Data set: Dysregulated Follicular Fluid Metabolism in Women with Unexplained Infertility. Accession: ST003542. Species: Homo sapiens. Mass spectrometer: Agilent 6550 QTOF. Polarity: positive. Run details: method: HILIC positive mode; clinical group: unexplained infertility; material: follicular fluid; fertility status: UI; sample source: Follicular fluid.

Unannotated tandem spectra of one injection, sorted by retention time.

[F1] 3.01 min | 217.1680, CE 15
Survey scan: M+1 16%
114.0647 100
217.1678 5
115.0678 4

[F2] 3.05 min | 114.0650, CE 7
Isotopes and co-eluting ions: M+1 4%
114.0652 100
111.0419 1

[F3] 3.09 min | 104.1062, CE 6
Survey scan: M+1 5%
104.1062 100
102.1264 8

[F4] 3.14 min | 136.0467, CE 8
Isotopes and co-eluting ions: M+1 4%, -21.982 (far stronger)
136.0466 100
134.0707 17
133.0727 9
120.0407 8
132.0979 7
133.0978 6
120.0793 6
101.0676 5
132.0498 4
106.0768 4
123.0650 4
103.9534 3
132.8997 2
118.0624 2
121.0987 1
134.1028 1
131.0871 1
111.0882 1

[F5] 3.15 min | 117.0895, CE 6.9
114.0652 100
115.0680 5

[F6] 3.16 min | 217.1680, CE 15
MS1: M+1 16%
114.0649 100
115.0681 5
217.1680 4

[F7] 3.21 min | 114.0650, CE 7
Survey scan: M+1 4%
114.0651 100
111.0432 2

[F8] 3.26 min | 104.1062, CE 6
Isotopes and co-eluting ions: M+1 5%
104.1060 100
102.1268 17

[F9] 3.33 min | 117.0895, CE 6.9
114.0651 100
115.0680 6

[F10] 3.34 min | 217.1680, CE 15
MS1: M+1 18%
114.0648 100
217.1676 4
115.0681 4

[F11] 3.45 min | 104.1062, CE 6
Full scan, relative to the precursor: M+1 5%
104.1063 100
102.1264 22

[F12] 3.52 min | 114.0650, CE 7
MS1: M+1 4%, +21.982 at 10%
114.0652 100
111.0431 1

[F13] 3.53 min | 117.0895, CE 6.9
114.0648 100
115.0680 6

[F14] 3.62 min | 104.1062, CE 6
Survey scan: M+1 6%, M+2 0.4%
104.1062 100
102.1266 23

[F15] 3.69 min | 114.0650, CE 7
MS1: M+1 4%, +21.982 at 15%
114.0644 100
111.0424 3
111.0612 1
112.0720 1
111.0992 1

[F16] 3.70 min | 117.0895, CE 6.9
114.0648 100
115.0680 5

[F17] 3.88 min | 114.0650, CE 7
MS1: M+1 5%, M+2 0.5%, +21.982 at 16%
114.0645 100
111.0432 9
112.1116 4
112.0743 3
110.0583 2
112.0512 1
111.0892 1
109.0639 1

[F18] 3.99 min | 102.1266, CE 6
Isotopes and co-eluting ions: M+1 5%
102.1265 100
100.1091 1
100.0819 1

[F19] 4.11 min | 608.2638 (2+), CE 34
195.0628 100
174.0891 56
397.2076 37
133.0845 23
448.1922 23
615.5734 15
221.0199 14
236.1247 12
224.1260 11
310.3082 10
196.0665 10
610.2784 9
365.1821 9
177.1092 8
104.1061 8
198.8598 8
398.2112 8
254.8197 6
449.1952 6
196.8617 6
616.5760 5
604.3312 5
102.0896 5
256.8189 5
204.0991 5
112.8940 4
192.0988 4
235.0587 4
140.9014 4
175.0931 4
132.9847 4
605.3764 4
602.3257 4
282.2760 4
148.0737 4
333.1568 3

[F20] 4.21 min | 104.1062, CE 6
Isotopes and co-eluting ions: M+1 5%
104.1058 100
102.1266 50

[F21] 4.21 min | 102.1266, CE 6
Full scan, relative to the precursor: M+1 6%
102.1264 100
100.0740 2
100.1099 2

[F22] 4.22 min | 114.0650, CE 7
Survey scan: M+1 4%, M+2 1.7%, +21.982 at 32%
114.0644 100
111.0428 36
112.0750 17
112.1100 11
112.0489 5
100.0733 3
109.0741 2
111.0910 1
110.0581 1

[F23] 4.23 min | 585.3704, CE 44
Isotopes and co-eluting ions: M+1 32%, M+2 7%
102.0902 100
202.1046 34
123.1146 31
104.1064 9
184.1678 6
203.1081 5
145.0485 5
128.1051 5
575.4039 4
103.0926 4
238.1086 4
385.2674 4
310.3071 4
164.9181 3
284.1832 3
124.1186 3
129.1035 3
146.9801 3
266.1033 3
324.2147 3

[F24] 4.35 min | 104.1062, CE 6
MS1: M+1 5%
104.1059 100
102.1264 49

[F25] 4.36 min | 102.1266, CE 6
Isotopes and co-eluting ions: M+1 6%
102.1266 100
100.1120 2
100.0737 2
100.0187 1

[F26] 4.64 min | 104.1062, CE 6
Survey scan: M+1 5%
104.1060 100
102.1265 50

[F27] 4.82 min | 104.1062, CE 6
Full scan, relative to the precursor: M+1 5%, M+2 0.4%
104.1060 100
102.1262 13

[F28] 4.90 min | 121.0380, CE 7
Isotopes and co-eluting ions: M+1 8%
118.0633 100
121.0383 16
118.0842 12
119.0670 9
117.0558 4

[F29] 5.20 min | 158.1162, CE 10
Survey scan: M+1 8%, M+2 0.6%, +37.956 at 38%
158.1163 100
123.0639 1

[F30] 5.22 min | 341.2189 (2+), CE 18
130.1324 100
341.2183 71
350.1708 70
113.1061 62
238.1080 46
334.1746 38
336.1544 30
104.1169 23
265.1180 20
351.2010 16
115.0848 14
143.0785 13
202.0857 12
332.1628 11
333.1768 11
324.1894 10
335.1822 9
346.1740 9
322.3437 9
114.1009 9
112.8942 9
281.1501 9
239.1111 7
351.1715 7
111.0898 7
348.1918 7
146.1143 7
266.1005 7
100.1117 7
131.1344 7
345.1903 6
140.1185 6
343.2191 6
126.1266 6
328.2795 6
196.0706 6

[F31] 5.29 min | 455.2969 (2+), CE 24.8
130.1322 100
465.2805 95
113.1059 91
448.2514 90
449.2850 85
115.0848 74
238.1077 65
281.1505 50
463.2979 49
450.2104 47
254.1621 47
201.1693 46
455.2961 46
451.3013 34
437.2849 32
122.9221 31
449.2534 29
143.0799 29
450.2862 26
324.1920 26
158.1264 25
266.1029 24
129.1012 23
184.1417 21
464.2278 21
212.8493 21
111.0900 19
447.2663 18
141.1010 17
352.1865 16
464.2466 16
156.1470 16
202.0860 16
462.2329 15
451.2146 15
452.3051 15

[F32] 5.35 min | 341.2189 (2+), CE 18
130.1323 100
341.2184 96
350.1707 57
238.1076 53
113.1059 47
336.1561 33
334.1751 32
104.1166 31
265.1170 22
324.1935 16
100.0746 16
346.1767 13
332.1599 13
266.1045 13
202.0871 10
351.1733 9
335.1785 9
196.8753 8
337.1600 8
141.1001 8
239.1092 8
115.0845 8
351.2062 8
354.2538 8
333.1813 7
347.3201 7
343.2180 7
218.8580 6
281.1501 6
345.2287 6
348.1920 6
154.1309 6
335.1966 6
307.1647 6
352.1837 6
156.1475 6

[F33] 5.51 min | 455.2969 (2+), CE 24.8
113.1057 100
130.1322 93
449.2831 83
465.2822 71
238.1071 66
115.0847 54
266.1036 46
455.2949 46
448.2525 41
281.1494 40
437.2860 35
451.2977 30
450.2846 29
143.0795 26
201.1692 25
324.1910 24
158.1274 22
129.1011 21
156.1478 19
463.3030 19
212.8478 17
202.0880 17
307.1641 16
447.2697 16
450.2118 15
173.1742 15
254.1624 15
352.1887 14
464.2465 13
170.1250 12
462.2734 12
282.1532 12
141.1009 12
438.2778 12
280.1180 12
140.1161 12

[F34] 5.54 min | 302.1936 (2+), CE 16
102.0903 100
302.1931 72
123.1146 39
304.2081 21
311.2138 10
115.0858 9
113.1057 9
145.0478 9
307.1649 9
128.1064 9
130.1319 8
308.1629 8
202.1039 8
300.3337 8
238.1077 6
298.1768 5
143.0805 5
299.2152 5
305.2105 5
296.3261 4
173.1734 4
184.1665 4
297.2337 4
129.1021 4
227.1247 3
309.1797 3
160.1297 3
305.1511 3
266.1373 3
202.0874 3
298.1902 3
314.2640 3
157.1321 3
127.0860 3
294.1565 3

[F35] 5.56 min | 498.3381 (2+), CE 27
113.1057 100
505.2725 86
130.1322 77
115.0847 48
238.1078 35
143.0797 35
281.1504 34
491.2943 34
266.1028 32
508.3235 27
104.1060 27
184.0711 26
489.2785 26
498.3392 26
506.2771 26
492.3234 23
480.3257 23
141.0997 21
465.2798 20
129.1014 19
156.1476 18
479.2962 16
212.8479 16
173.1730 16
127.0852 14
158.1255 13
309.1434 13
324.1913 13
466.2840 12
494.3414 12
506.3441 12
507.2863 11
201.1688 11
144.0993 11
170.1259 11
496.3277 11

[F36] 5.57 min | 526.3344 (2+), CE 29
520.3196 100
130.1323 86
113.1059 65
238.1078 58
115.0850 54
534.3364 43
143.0793 40
508.3214 39
266.1023 35
129.1013 35
521.3202 30
522.3337 29
281.1495 26
104.1061 25
141.1008 25
536.3151 24
127.0849 23
532.3199 22
156.1477 22
324.1926 20
519.2913 19
184.0720 18
215.1843 17
201.1693 17
307.1660 16
526.3341 16
158.1276 16
523.3401 15
535.3391 15
155.0786 14
524.3564 13
157.0949 13
196.8747 13
512.3542 13
173.1734 12
202.0869 12

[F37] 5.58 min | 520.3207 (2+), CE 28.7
520.3198 100
113.1058 83
130.1325 81
508.3233 57
115.0850 53
238.1081 51
505.2724 48
281.1497 45
143.0795 41
156.1476 36
129.1008 32
522.3373 28
266.1038 27
157.0942 26
141.1004 26
324.1910 26
158.1267 24
184.0711 21
512.3541 18
509.3228 16
506.3470 16
184.1426 16
307.1654 15
114.1074 14
186.1207 14
524.3536 14
154.1313 14
202.0872 13
169.0954 13
523.3736 13
127.0854 13
155.0795 13
532.3199 12
526.3347 12
309.1456 12
133.0831 11

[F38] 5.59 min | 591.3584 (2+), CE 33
130.1325 100
591.3573 76
113.1059 76
115.0850 58
281.1505 53
143.0794 46
579.3607 46
238.1077 39
577.3770 37
129.1005 34
156.1469 29
593.3735 27
266.1019 27
565.3821 23
324.1899 21
184.1429 21
307.1636 21
170.1274 20
580.3632 19
201.1687 18
196.8747 18
563.3640 16
576.3105 15
215.1849 15
581.3740 15
309.1459 15
595.3899 15
578.3832 15
131.1159 14
141.0992 14
155.0793 14
575.3577 13
111.0892 13
597.3652 13
583.3921 12
158.1255 12

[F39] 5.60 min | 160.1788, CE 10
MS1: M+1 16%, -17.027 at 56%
158.1160 100
156.0406 8
157.1419 3

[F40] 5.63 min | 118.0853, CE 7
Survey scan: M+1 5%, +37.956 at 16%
118.0854 100
114.0892 1
